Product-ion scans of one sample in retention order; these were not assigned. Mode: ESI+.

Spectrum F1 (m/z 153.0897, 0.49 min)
84.960 4
88.952 16
89.002 38
98.007 19
101.011 6
106.963 3
111.968 100
117.960 8
129.979 37
130.017 4

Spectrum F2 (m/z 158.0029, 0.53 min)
78.997 9
97.008 37
106.992 45
111.969 2
125.003 100
129.979 1
130.008 1
148.018 1
158.003 2

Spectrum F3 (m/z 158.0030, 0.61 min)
78.997 9
97.008 36
102.091 1
106.992 44
111.968 3
125.003 100
129.979 2
148.018 2
158.004 2

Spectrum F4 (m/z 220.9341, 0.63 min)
84.960 5
90.890 3
90.977 100
162.007 6
174.986 35
178.123 4
198.001 23

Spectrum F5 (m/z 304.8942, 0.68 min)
90.977 100
168.967 18
236.907 6

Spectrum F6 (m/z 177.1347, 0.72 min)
76.928 12
88.968 29
118.086 67
125.960 10
128.951 100
135.946 51
146.961 86
149.012 10
153.956 33
158.961 22

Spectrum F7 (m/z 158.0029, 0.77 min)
78.997 8
97.008 35
102.092 3
106.992 44
111.968 4
125.003 100
129.979 2
158.004 2

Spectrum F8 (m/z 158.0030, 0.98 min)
78.997 9
84.960 2
97.008 36
102.091 2
106.992 41
111.968 6
125.003 100
129.979 2
158.004 2

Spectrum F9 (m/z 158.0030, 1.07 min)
78.997 6
97.008 34
102.091 2
106.992 43
111.968 3
125.003 100
129.979 2
158.004 1

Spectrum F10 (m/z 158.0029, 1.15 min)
78.997 8
97.008 36
102.091 1
106.992 40
111.968 4
125.003 100
158.004 2

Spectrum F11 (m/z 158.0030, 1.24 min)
78.997 9
97.008 38
102.091 1
106.992 43
111.969 5
125.003 100
129.979 1
158.004 1

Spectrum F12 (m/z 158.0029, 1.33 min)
78.997 9
97.008 34
102.091 1
106.992 42
111.968 5
125.003 100
129.979 2
158.003 1

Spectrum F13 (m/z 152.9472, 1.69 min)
78.997 13
88.952 7
97.008 100
106.992 26
111.045 6
111.968 3
118.967 3
125.003 63
125.060 3
130.017 13

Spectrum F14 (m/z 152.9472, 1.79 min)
78.997 17
88.953 15
97.008 100
106.992 31
111.045 8
125.003 71
130.017 4
134.996 3

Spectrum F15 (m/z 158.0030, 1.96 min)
78.997 8
97.008 38
102.091 2
106.992 45
111.968 1
125.003 100
158.004 1

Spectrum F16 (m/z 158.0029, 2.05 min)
78.997 8
87.044 1
97.008 38
106.992 40
111.968 1
125.003 100
158.003 2

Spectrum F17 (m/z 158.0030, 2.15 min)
78.997 9
87.044 1
97.008 36
102.091 1
106.992 41
125.003 100
126.044 1
148.018 1
158.004 1

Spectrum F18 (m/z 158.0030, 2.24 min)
78.997 8
87.044 3
97.008 38
102.092 1
106.992 46
111.969 1
125.003 100
158.004 1

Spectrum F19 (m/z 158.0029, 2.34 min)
78.997 11
87.044 2
97.008 39
102.091 1
106.992 43
111.968 1
125.003 100
130.009 1
158.003 1

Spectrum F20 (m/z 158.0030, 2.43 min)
78.997 8
87.044 3
97.008 42
102.092 2
106.992 47
125.003 100
148.019 1
158.004 1

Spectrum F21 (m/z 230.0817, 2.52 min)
166.001 11
177.197 5
186.055 25
212.072 48
212.128 7
230.081 100

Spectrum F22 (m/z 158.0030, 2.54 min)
78.997 7
87.044 1
97.008 31
102.091 1
106.992 43
111.969 1
125.003 100
148.019 1
158.004 1

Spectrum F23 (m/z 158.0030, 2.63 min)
78.997 8
87.044 1
97.008 37
102.091 1
106.992 51
111.968 1
125.003 100
148.019 2
158.004 1

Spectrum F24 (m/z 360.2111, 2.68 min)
81.995 5
105.033 8
115.075 7
117.091 92
123.011 42
163.075 7
175.133 41
260.721 6
297.137 100

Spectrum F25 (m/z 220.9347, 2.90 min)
90.977 100
124.024 4
174.985 18
182.865 3
185.083 5
190.819 3
198.002 7

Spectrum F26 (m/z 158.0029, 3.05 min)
78.997 9
86.060 1
87.044 6
97.008 40
102.091 2
106.992 48
112.076 2
125.003 100
148.019 1
158.004 2

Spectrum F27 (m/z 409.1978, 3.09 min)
178.087 7
188.108 11
228.065 10
246.076 9
256.097 32
274.107 21
318.097 100
336.108 6
346.129 6
364.140 52

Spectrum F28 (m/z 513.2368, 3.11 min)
227.126 30
285.167 3
325.963 2
331.173 3
359.207 8
373.221 5
389.215 68
389.262 3
431.261 73
513.236 100

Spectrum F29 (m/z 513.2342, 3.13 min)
153.089 1
227.126 61
285.166 1
331.172 3
359.206 1
373.221 12
389.215 49
431.262 65
447.258 3
513.235 100

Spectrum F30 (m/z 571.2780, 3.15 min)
217.146 6
227.126 27
285.166 27
441.840 7
447.256 38
489.303 61
538.924 6
571.280 100

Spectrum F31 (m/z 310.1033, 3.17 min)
137.059 2
154.086 4
165.055 4
210.056 3
238.087 26
250.109 2
265.721 2
282.076 36
286.930 3
310.107 100

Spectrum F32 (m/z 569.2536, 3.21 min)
152.910 3
181.856 3
207.826 3
221.139 3
293.015 3
297.076 3
445.241 12
487.287 24
569.248 100

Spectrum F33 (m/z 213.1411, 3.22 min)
84.960 8
129.048 16
131.027 4
143.997 4
145.043 30
147.022 3
179.100 5
195.132 14
197.111 9
213.142 100

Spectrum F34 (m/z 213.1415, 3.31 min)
84.960 7
88.076 1
129.048 19
131.027 5
143.997 3
145.043 28
179.100 6
195.132 20
197.111 9
213.142 100

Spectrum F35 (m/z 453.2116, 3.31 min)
97.026 5
139.073 12
155.068 10
213.109 4
313.198 5
329.193 36
371.241 100
387.236 2
413.340 2
453.214 96

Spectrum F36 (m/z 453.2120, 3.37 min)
98.003 3
139.073 13
155.069 14
266.840 3
272.238 3
329.194 30
333.867 4
349.909 4
371.241 99
453.214 100

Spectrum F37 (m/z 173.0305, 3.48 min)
99.003 9
104.009 1
122.019 61
132.004 19
149.940 2
150.014 100
173.030 2

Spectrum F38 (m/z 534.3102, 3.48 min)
118.835 2
121.065 2
149.060 11
151.076 3
178.123 38
194.118 100
516.296 13

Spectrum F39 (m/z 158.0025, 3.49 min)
78.997 8
81.908 1
86.060 2
87.044 10
97.008 37
102.091 1
106.992 47
125.003 100
130.007 1

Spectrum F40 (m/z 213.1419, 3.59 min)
84.960 3
113.017 1
129.048 18
131.027 5
145.043 27
147.022 2
179.100 6
195.132 17
197.111 9
213.142 100

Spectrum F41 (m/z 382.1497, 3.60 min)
176.107 27
204.102 38
222.113 64
232.099 8
274.108 8
292.118 100
320.149 13
338.159 64
364.139 22
382.148 61

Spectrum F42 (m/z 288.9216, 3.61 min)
90.977 100
175.002 3
220.935 36
224.898 4
237.908 4
242.908 11

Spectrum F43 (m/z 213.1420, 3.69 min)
84.960 2
113.017 1
129.048 19
131.027 6
145.043 31
147.022 2
179.100 6
195.132 16
197.111 9
213.142 100

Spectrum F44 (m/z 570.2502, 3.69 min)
89.060 2
92.049 4
108.044 13
109.048 2
156.012 49
157.015 17
285.020 19
286.024 19
525.195 100
570.244 13

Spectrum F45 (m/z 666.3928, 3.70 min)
105.070 3
133.065 14
151.076 19
178.123 35
194.117 3
208.134 100
248.888 3
444.470 3
620.353 2
634.358 12

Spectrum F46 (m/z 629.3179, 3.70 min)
227.126 9
285.167 15
287.147 3
299.181 3
343.210 11
345.189 4
489.303 4
505.299 32
547.346 85
629.319 100

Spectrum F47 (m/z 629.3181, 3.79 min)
133.087 2
227.126 7
228.219 2
285.167 8
343.211 7
372.061 2
489.305 7
505.298 25
547.345 80
629.319 100

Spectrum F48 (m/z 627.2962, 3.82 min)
89.060 3
128.054 3
152.806 3
305.153 3
462.116 3
462.566 3
503.282 16
545.328 33
627.292 100

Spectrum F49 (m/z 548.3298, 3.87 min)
83.049 3
105.070 2
133.065 4
135.082 3
151.076 17
165.091 3
178.123 17
208.134 100
210.095 2
516.298 8

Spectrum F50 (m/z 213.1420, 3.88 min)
84.960 2
113.017 2
129.048 17
131.027 5
145.043 27
147.022 2
179.100 6
195.132 18
197.111 8
213.142 100

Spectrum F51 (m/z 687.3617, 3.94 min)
227.126 5
285.168 13
343.210 12
345.190 3
401.249 5
403.232 3
547.346 3
563.341 28
605.388 89
687.361 100

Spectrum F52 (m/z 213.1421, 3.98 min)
84.960 3
113.017 2
129.048 18
131.027 5
145.043 29
147.022 2
179.100 5
195.132 18
197.111 9
213.142 100

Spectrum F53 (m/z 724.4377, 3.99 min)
133.065 12
151.076 20
163.076 4
165.054 3
178.123 36
208.134 100
211.046 3
482.687 4
528.269 3
692.405 17

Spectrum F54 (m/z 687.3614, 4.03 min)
227.127 4
285.167 11
304.000 2
311.768 2
343.212 11
401.253 8
563.339 23
588.351 2
605.388 90
687.361 100

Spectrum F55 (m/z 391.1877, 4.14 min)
149.024 69
167.034 11
282.076 3
299.079 3
300.086 100
318.097 95
346.129 24
350.100 4

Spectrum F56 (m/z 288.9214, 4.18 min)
83.047 3
90.977 100
174.086 3
175.001 16
176.936 2
217.048 3
220.935 34
242.908 5
243.101 4
266.116 11

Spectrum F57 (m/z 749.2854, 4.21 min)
123.948 6
167.069 6
465.823 6
474.925 6
625.270 13
667.317 45
749.289 100

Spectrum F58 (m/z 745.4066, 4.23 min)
83.049 4
213.110 4
285.168 5
315.174 3
343.209 6
401.252 6
621.383 20
663.430 75
745.404 100

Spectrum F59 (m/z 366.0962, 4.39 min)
81.991 5
106.865 4
298.106 64
320.089 40
366.095 100

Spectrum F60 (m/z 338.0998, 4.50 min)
140.068 3
232.929 13
240.790 2
250.940 4
320.091 14
338.100 100

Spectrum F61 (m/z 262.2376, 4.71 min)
86.006 3
88.996 3
90.977 41
122.082 4
139.114 3
214.217 28
217.079 3
250.757 3
259.880 3
262.238 100

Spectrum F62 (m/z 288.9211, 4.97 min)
75.881 2
90.977 100
104.879 2
220.935 31
242.909 3
244.097 11

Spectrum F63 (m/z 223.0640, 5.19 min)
75.010 4
91.058 4
112.967 8
140.961 5
149.024 5
158.973 21
207.032 8
209.012 8
223.064 100

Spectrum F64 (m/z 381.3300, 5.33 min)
103.928 2
109.900 2
129.048 11
145.043 15
150.816 2
198.107 2
363.319 6
381.330 100

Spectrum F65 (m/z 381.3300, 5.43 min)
113.017 2
114.882 1
129.048 13
131.028 2
145.043 17
198.908 1
347.289 2
363.319 5
365.297 1
381.330 100

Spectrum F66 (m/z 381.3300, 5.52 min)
95.016 1
113.017 1
129.048 16
131.027 3
136.042 1
145.043 17
347.287 4
363.320 8
365.299 4
381.330 100

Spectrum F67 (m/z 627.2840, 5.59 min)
184.112 3
212.106 3
268.097 100
286.107 36
314.138 9
627.285 14

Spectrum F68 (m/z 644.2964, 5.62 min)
268.097 100
286.107 44
314.138 39

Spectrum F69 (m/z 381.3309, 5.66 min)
113.017 1
129.048 13
131.027 3
145.043 17
147.022 1
347.288 2
363.319 7
365.299 3
381.330 100

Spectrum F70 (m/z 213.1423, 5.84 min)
88.076 1
113.016 1
129.048 18
131.027 5
145.043 28
147.022 1
179.100 5
195.132 15
197.111 10
213.142 100

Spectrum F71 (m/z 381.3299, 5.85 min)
113.017 1
129.048 13
131.027 2
145.043 18
147.022 1
345.274 1
347.288 2
363.320 6
365.299 4
381.330 100

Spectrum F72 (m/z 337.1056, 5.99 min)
95.086 29
213.110 44
225.769 27
225.877 31
232.270 24
255.156 100
302.220 37

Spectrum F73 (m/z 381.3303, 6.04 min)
89.060 1
95.016 1
113.017 1
129.048 12
131.028 2
145.043 18
347.289 2
363.321 6
365.298 4
381.330 100

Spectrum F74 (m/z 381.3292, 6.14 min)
129.048 14
145.043 18
363.319 3
365.299 4
381.330 100

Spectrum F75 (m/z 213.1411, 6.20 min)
88.076 1
90.925 1
129.048 16
131.027 5
145.043 32
175.082 1
179.100 5
195.132 20
197.110 8
213.142 100

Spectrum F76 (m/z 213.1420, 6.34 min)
91.930 1
113.017 1
129.048 18
131.027 5
145.043 28
147.022 2
179.100 6
195.132 19
197.110 8
213.142 100

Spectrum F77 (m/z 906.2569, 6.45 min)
91.057 92
149.045 20
167.055 49
225.043 55
239.095 85
285.010 46
299.061 96
355.071 88
359.029 100
429.089 67

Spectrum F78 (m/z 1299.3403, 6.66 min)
91.058 100
167.056 41
285.009 40
299.060 50
300.063 32
355.070 50
356.073 30
357.069 31
359.029 39
360.030 29

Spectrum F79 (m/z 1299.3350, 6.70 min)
91.058 100
167.056 32
285.010 47
299.062 58
301.059 38
355.070 51
356.071 53
359.028 48
360.029 33
361.027 48

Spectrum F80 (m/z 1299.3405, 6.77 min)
91.057 100
167.056 44
285.009 55
299.062 59
301.059 40
355.071 64
356.072 49
357.070 57
359.028 45
361.029 55

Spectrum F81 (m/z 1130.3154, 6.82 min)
91.057 89
167.056 62
225.043 57
239.095 89
285.009 38
299.061 100
300.062 31
355.070 61
359.029 59
429.090 26

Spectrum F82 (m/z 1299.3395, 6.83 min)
91.058 100
167.055 50
285.009 52
299.061 68
300.062 43
355.071 74
356.072 42
357.069 59
359.029 42
361.027 44

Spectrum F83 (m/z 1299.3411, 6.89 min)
91.058 100
167.056 33
285.010 36
299.062 42
301.060 30
355.071 44
356.072 30
357.069 35
359.030 31
361.027 31

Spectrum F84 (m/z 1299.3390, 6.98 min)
91.057 100
167.056 50
285.009 56
299.061 62
355.069 57
356.070 49
357.069 69
359.030 54
360.029 41
361.028 56

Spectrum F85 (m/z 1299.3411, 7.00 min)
91.058 100
167.056 33
285.009 35
299.061 46
300.062 32
355.072 57
356.070 41
357.068 59
359.029 41
361.028 31

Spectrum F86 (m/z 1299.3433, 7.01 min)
91.058 100
167.055 36
285.010 35
299.061 47
301.058 32
355.071 54
356.072 54
357.070 53
359.028 43
361.028 47

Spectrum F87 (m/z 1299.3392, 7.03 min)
91.058 100
285.009 46
299.061 46
301.058 29
355.070 53
356.070 46
357.069 51
359.029 44
360.027 29
361.028 43

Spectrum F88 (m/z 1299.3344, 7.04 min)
91.057 100
167.056 34
285.010 48
299.062 56
301.060 34
355.070 48
356.071 33
357.069 45
359.029 36
361.025 55

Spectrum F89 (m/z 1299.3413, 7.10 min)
91.057 100
167.056 41
285.010 38
299.062 53
300.061 38
301.061 38
355.070 60
356.071 36
357.068 46
359.028 52

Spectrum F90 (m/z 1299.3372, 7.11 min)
91.058 100
167.055 36
285.010 44
287.008 32
299.062 48
301.059 28
355.071 40
356.072 30
357.070 46
359.029 35

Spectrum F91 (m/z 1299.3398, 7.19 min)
91.058 100
285.009 46
299.061 61
300.063 34
301.059 35
355.072 52
356.070 37
357.069 40
359.029 42
361.027 34

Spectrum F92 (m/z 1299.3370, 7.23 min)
91.057 100
285.009 42
299.061 56
300.063 33
301.059 34
355.070 40
356.071 40
357.069 53
359.029 44
360.029 35

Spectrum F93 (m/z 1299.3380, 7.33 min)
91.057 100
167.056 47
285.008 46
299.061 59
355.070 66
356.071 47
357.068 55
359.028 46
360.030 50
361.027 52

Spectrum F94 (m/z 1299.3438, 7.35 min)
91.058 100
167.056 30
285.009 42
299.061 48
301.059 33
355.072 44
356.072 29
357.068 37
359.030 40
361.026 38

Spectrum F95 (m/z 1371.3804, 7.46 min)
91.057 100
167.056 45
285.010 61
299.061 70
300.062 30
355.071 83
356.070 47
357.068 31
359.030 73
360.028 31

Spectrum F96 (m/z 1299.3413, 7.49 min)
91.057 100
285.010 29
299.061 65
301.060 33
355.070 63
356.071 48
357.069 46
359.028 52
360.031 41
361.027 35

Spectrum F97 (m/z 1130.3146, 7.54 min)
91.057 98
167.056 65
225.043 55
239.095 100
285.009 37
299.061 97
300.062 30
355.070 70
356.072 30
359.029 63

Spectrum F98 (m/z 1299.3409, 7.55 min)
91.057 100
167.056 35
285.008 44
287.008 31
299.060 54
301.059 29
355.072 41
357.067 47
359.029 37
361.027 32

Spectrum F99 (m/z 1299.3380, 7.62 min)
91.058 100
285.009 50
286.011 29
299.062 47
301.059 45
355.069 54
356.071 37
357.069 57
359.027 48
361.026 31

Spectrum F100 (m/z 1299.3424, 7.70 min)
91.058 100
167.056 32
285.010 31
299.061 50
301.059 34
355.070 41
356.070 32
357.069 52
359.028 41
361.027 41

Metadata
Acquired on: Q-Exactive
Study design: Method optimization for dissolved organic matter sampled at a pier, testing concentration approaches. Runs include blanks and pooled quality control samples.
Run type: pooled QC
Study: DOM Scripps Pier - 02162016 - concentration
Repository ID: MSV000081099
